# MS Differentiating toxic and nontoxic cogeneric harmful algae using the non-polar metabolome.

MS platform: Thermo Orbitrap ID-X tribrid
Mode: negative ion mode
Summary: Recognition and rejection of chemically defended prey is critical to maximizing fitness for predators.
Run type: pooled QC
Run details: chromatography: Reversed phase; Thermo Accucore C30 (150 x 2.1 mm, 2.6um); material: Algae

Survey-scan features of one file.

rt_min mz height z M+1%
5.36 1696.082 1.2e5 1 113
5.37 1878.053 2.2e5 1 123
5.37 598.497 1.8e5 - -
5.37 844.608 1.2e5 - -
5.38 694.563 3.2e5 1 47
5.38 787.552 1.5e5 1 45
5.38 560.481 1.1e5 - -
5.38 831.559 1.0e5 - -
5.39 1354.005 4.4e5 1 83
5.39 905.652 4.3e5 1 58
5.39 775.558 3.1e5 1 58
5.39 694.524 1.4e5 - -
5.39 1353.008 1.4e5 - -
5.39 945.649 1.0e5 1 54
5.40 1326.012 6.7e5 1 92
5.40 968.540 5.3e5 - -
5.40 796.503 2.3e5 - -
5.40 667.515 2.2e5 1 56
5.40 159.975 1.8e5 - -
5.40 635.598 1.6e5 1 45
5.40 1121.934 1.3e5 1 102
5.40 1495.037 1.1e5 1 80
5.41 799.482 5.3e5 1 52
5.41 481.427 4.3e5 1 38
5.41 800.626 4.2e5 1 53
5.41 1380.004 2.0e5 1 75
5.41 719.656 1.6e5 - -
5.42 991.505 4.6e5 1 79
5.42 929.493 2.0e5 1 73
5.42 1275.885 1.9e5 1 71
5.42 947.678 1.7e5 - -
5.42 897.662 1.3e5 - -
5.42 1405.953 1.3e5 1 82
5.42 616.507 1.1e5 - -
5.42 869.561 6.1e5 1 51
5.42 1894.049 4.0e5 - -
5.42 959.496 3.9e5 1 77
5.42 1083.501 2.2e5 1 71
5.42 173.435 2.0e5 - -
5.42 916.554 1.8e5 - -
5.42 915.549 1.6e5 - -
5.42 818.564 1.3e5 - -
5.42 971.665 1.3e5 1 49
5.42 924.519 1.2e5 - -
5.42 995.663 1.1e5 - -
5.42 451.002 1.0e5 - -
5.42 865.483 1.0e5 - -
5.43 1352.028 2.9e5 1 75
5.43 1059.493 2.2e5 1 63
5.43 173.436 2.0e5 - -
5.43 170.833 1.7e5 - -
5.43 255.233 1.4e5 - -
5.43 898.665 1.4e5 - -
5.43 507.443 1.3e5 - -
5.43 649.614 1.3e5 - -
5.43 923.520 1.2e5 - -
5.43 1726.101 1.1e5 - -
5.43 1609.054 1.1e5 - -
5.43 168.836 1.0e5 - -
5.43 779.725 1.0e5 1 73
5.44 791.545 5.9e5 1 55
5.44 1041.581 2.8e5 1 68
5.44 523.511 1.1e5 - -
5.45 691.599 5.2e5 1 54
5.45 913.534 4.1e5 1 89
5.46 467.284 3.3e5 1 27
5.46 1634.067 1.6e5 1 133
5.46 1381.024 1.5e5 - -
5.46 1007.865 1.4e5 1 66
5.46 1305.900 1.3e5 1 88
5.46 577.520 1.2e5 - -
5.46 473.004 1.2e5 - -
5.46 1765.950 1.0e5 - -
5.47 1289.905 5.9e5 1 119
5.47 1378.044 2.8e5 1 85
5.47 1033.881 2.6e5 1 69
5.47 986.540 1.8e5 - -
5.47 707.656 1.3e5 - -
5.48 717.615 5.2e5 1 53
5.48 825.498 4.0e5 1 57
5.48 633.557 3.6e5 1 43
5.48 367.358 2.2e5 1 26
5.48 858.595 1.7e5 1 38
5.48 981.523 1.2e5 - -
5.48 537.490 1.1e5 1 51
5.49 1274.877 3.2e5 - -
5.49 1273.874 2.3e5 - -
5.49 1406.038 1.9e5 1 105
5.49 1380.021 1.9e5 - -
5.49 223.029 1.3e5 - -
5.49 1618.037 1.1e5 1 135
5.50 1505.094 1.0e5 - -
5.50 1045.681 1.0e5 - -
5.51 823.515 3.0e5 1 41
5.51 954.515 1.1e5 - -
5.51 595.541 1.0e5 1 41
5.52 827.539 4.0e5 1 63
5.52 248.961 3.4e5 - -
5.52 239.060 2.2e5 - -
5.52 880.578 1.6e5 - -
5.52 605.587 1.3e5 - -
5.53 854.558 1.1e5 - -
5.54 952.549 2.2e5 - -
5.54 951.545 2.2e5 - -
5.54 858.548 1.2e5 1 37
5.54 345.104 1.7e5 - -
5.56 694.563 2.0e5 1 49
5.57 884.564 5.0e5 1 63
5.57 799.582 1.4e5 1 67
5.57 953.552 1.0e5 - -
5.58 1009.555 1.5e5 1 70
5.58 719.594 1.5e5 1 54
5.58 1035.532 1.1e5 1 95
5.59 691.500 5.1e5 1 40
5.59 697.468 4.8e5 1 46
5.59 970.545 3.0e5 1 38
5.59 645.495 1.7e5 1 34
5.59 696.471 1.3e5 - -
5.60 1153.942 6.1e5 1 77
5.60 787.594 2.4e5 1 54
5.60 1179.941 1.8e5 1 76
5.61 789.565 3.7e5 1 43
5.61 1152.945 1.7e5 - -
5.62 745.610 2.1e5 1 51
5.62 585.473 1.6e5 - -
5.63 1089.668 1.6e5 1 38
5.63 1178.962 1.2e5 - -
5.64 1179.959 3.4e5 1 72
5.64 1018.513 2.9e5 1 85
5.65 610.541 1.5e5 - -
5.65 1929.369 1.3e5 - -
5.66 1860.380 3.1e5 1 114
5.66 942.660 2.7e5 1 62
5.66 1121.695 2.1e5 1 63
5.66 805.620 1.9e5 1 61
5.66 881.652 1.3e5 1 83
5.66 997.693 1.2e5 1 77
5.66 1205.974 3.9e5 1 80
5.66 611.489 3.0e5 1 44
5.66 1231.973 1.6e5 1 74
5.66 535.474 1.2e5 - -
5.66 551.506 1.2e5 - -
5.67 1006.003 4.8e5 1 71
5.67 293.176 3.6e5 - -
5.67 1204.978 1.1e5 - -
5.67 517.469 1.0e5 - -
5.68 593.487 2.2e5 - -
5.68 745.578 1.6e5 1 66
5.68 759.626 1.2e5 1 61
5.68 1011.571 1.1e5 1 86
5.69 663.629 2.4e5 1 52
5.69 1088.664 2.2e5 - -
5.69 691.599 2.0e5 1 53
5.69 781.543 1.5e5 1 33
5.69 419.032 1.4e5 - -
5.69 705.677 1.2e5 - -
5.69 703.494 1.1e5 - -
5.69 224.028 1.1e5 - -
5.69 703.661 1.1e5 - -
5.70 240.060 2.2e5 - -
5.70 387.097 1.8e5 - -
5.70 951.235 1.7e5 1 90
5.70 595.541 1.7e5 1 43
5.70 297.047 1.4e5 - -
5.70 751.584 1.3e5 - -
5.70 807.578 1.0e5 - -
5.71 1045.666 5.7e5 1 53
5.71 515.472 3.2e5 1 31
5.71 314.078 2.9e5 - -
5.71 639.477 2.9e5 - -
5.71 591.404 1.8e5 - -
5.71 982.527 1.1e5 - -
5.71 547.399 1.0e5 - -
5.72 1237.283 4.4e5 1 105
5.72 1265.301 2.4e5 1 87
5.72 565.405 2.1e5 - -
5.72 248.961 1.6e5 - -
5.72 1264.300 1.5e5 - -
5.72 705.512 1.4e5 1 49
5.72 1490.057 1.3e5 - -
5.72 1274.308 1.1e5 1 70
5.72 401.005 1.0e5 - -
5.72 415.021 1.0e5 - -
5.72 326.988 1.0e5 - -
5.73 777.600 5.1e5 1 52
5.73 891.578 1.1e5 - -
5.73 358.994 1.0e5 - -
5.74 173.435 1.5e5 - -
5.75 1361.288 5.8e5 1 127
5.75 1832.051 3.7e5 1 157
5.75 815.589 1.8e5 1 58
5.75 723.483 1.6e5 - -
5.76 1896.082 1.3e5 1 123
5.77 731.528 1.8e5 - -
5.77 173.435 1.5e5 - -
5.77 1083.533 1.2e5 - -
5.77 1080.557 1.1e5 1 103
5.78 628.552 1.4e5 - -
5.78 691.500 1.3e5 - -
5.78 961.496 1.2e5 - -
